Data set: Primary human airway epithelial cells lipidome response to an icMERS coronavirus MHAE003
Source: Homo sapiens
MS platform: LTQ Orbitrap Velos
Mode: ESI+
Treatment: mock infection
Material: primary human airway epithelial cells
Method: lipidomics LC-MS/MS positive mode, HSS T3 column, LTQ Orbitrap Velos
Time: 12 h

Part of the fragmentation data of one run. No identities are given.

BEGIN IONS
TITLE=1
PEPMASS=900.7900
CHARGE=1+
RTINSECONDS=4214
599.748 8
600.754 24
601.754 32
602.755 32
603.779 29
866.017 6
883.029 41
884.051 100
END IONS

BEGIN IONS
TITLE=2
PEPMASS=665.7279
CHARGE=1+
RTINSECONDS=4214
171.117 11
227.178 3
282.314 1
300.326 6
301.328 3
328.363 1
329.359 1
338.378 3
339.381 1
352.394 9
353.397 3
356.388 22
357.392 15
497.270 2
609.393 1
646.722 3
647.731 3
665.736 100
END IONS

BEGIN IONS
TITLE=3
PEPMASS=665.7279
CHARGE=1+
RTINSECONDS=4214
324.720 8
356.674 100
357.671 35
553.621 9
605.920 12
608.810 14
609.670 76
619.976 8
630.879 25
647.035 38
647.915 86
648.968 45
END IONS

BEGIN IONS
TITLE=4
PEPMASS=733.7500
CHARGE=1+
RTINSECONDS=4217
184.208 28
481.749 4
578.815 9
592.791 5
602.913 5
619.947 5
620.963 10
673.923 10
674.919 6
675.853 6
677.850 29
686.934 6
697.021 13
698.030 14
699.056 4
714.999 48
715.965 100
716.986 33
END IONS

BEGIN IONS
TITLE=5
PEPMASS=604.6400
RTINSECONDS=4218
266.323 11
352.659 11
478.793 7
492.844 7
506.795 7
520.638 7
530.777 9
546.779 6
548.898 10
576.871 11
585.875 7
586.907 100
587.938 15
END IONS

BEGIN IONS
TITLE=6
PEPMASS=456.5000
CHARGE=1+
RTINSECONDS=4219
168.822 4
300.325 28
301.329 83
302.332 100
311.356 5
340.382 5
END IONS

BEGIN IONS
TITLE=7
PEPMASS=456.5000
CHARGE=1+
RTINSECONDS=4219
213.767 5
284.776 9
303.301 100
314.812 6
329.393 9
366.661 15
368.684 15
370.064 7
378.427 9
386.720 6
394.113 5
395.818 5
408.768 11
409.708 32
410.807 25
437.876 11
438.714 49
439.476 9
END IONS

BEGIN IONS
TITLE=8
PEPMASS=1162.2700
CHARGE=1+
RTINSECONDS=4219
580.638 50
581.641 100
582.644 49
END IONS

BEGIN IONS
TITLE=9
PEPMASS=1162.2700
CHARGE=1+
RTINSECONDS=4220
580.880 50
581.853 100
582.812 51
END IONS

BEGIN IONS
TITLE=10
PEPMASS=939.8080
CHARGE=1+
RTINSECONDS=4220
478.764 9
633.828 6
656.575 5
657.907 6
822.040 5
824.268 5
850.119 6
852.202 8
866.210 5
880.133 15
881.128 7
882.173 9
884.047 13
894.348 10
904.274 12
921.355 35
922.241 100
923.148 20
END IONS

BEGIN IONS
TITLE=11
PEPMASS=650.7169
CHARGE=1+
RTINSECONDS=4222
632.340 10
633.128 41
633.886 100
END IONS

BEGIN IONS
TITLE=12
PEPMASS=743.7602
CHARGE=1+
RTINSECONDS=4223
309.368 6
323.324 6
393.480 5
407.496 6
421.494 6
491.597 7
533.706 5
547.733 5
561.692 6
603.790 5
617.849 5
659.815 6
673.908 5
685.887 7
687.899 7
707.975 8
725.111 7
725.965 100
END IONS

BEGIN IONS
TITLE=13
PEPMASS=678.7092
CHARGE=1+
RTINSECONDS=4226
357.365 6
585.909 7
590.836 9
594.998 5
619.854 4
643.911 10
649.955 13
650.928 11
659.931 67
660.938 100
661.884 82
END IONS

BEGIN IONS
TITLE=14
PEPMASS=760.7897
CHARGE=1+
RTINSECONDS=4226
184.105 86
619.800 4
702.944 5
705.025 9
725.945 9
742.048 6
742.957 48
743.975 100
END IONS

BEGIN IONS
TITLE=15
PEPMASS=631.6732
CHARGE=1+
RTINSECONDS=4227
151.121 7
407.690 9
449.660 9
477.682 12
491.714 10
505.728 12
519.702 12
529.776 4
533.822 8
547.763 12
561.772 8
573.653 6
575.794 7
612.876 5
613.881 100
614.980 6
END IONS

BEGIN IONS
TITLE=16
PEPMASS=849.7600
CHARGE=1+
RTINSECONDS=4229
525.723 12
537.737 26
548.773 10
549.703 23
550.705 27
551.680 13
552.697 13
553.723 7
574.765 9
575.734 19
576.749 21
577.764 22
578.752 62
579.764 100
580.728 84
815.043 9
832.160 10
833.009 33
END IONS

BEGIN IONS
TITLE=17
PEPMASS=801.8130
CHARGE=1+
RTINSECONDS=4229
545.697 11
559.691 7
573.800 6
742.009 5
745.277 4
745.967 100
756.059 9
766.064 6
783.983 56
785.008 6
END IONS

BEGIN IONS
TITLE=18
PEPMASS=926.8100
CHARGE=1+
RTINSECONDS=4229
184.073 100
END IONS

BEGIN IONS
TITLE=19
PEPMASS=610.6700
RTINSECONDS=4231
352.718 9
353.708 12
592.062 100
593.080 5
END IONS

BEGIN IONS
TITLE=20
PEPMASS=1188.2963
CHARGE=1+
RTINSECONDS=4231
296.331 4
580.638 96
581.641 93
594.654 19
595.658 19
608.669 95
609.673 100
END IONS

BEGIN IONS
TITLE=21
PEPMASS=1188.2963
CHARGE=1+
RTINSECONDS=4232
580.918 96
581.877 87
594.899 15
595.915 16
608.940 98
609.899 100
END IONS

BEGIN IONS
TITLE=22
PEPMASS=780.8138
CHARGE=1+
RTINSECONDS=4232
390.403 29
656.094 8
673.885 7
690.006 8
693.086 7
698.056 17
716.020 23
717.071 10
717.944 19
721.746 31
722.926 13
725.021 16
728.099 17
744.424 7
746.025 46
762.001 20
762.984 100
764.000 41
END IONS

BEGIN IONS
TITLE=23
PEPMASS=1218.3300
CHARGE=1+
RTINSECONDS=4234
608.669 51
609.673 100
610.677 49
END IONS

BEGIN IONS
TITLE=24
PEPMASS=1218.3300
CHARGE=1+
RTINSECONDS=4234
608.971 54
609.928 100
610.894 47
END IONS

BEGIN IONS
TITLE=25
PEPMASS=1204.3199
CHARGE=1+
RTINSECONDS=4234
594.654 46
595.657 100
596.660 50
608.669 45
609.673 94
610.677 50
END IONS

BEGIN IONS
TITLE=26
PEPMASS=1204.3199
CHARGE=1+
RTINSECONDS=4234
594.932 48
595.928 96
596.886 48
608.916 51
609.923 100
610.934 53
END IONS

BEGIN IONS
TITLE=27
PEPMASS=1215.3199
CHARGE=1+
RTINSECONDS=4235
606.883 95
607.871 100
608.900 96
609.873 100
END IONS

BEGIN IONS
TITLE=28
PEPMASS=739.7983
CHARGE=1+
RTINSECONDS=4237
132.138 17
608.669 18
609.674 100
END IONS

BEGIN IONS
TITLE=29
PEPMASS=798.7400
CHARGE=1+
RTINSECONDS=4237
523.695 27
524.697 93
525.675 100
551.718 17
552.711 50
553.713 74
END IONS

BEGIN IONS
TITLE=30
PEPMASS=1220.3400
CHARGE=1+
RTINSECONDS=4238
608.669 15
609.672 69
610.676 100
611.679 67
612.682 16
END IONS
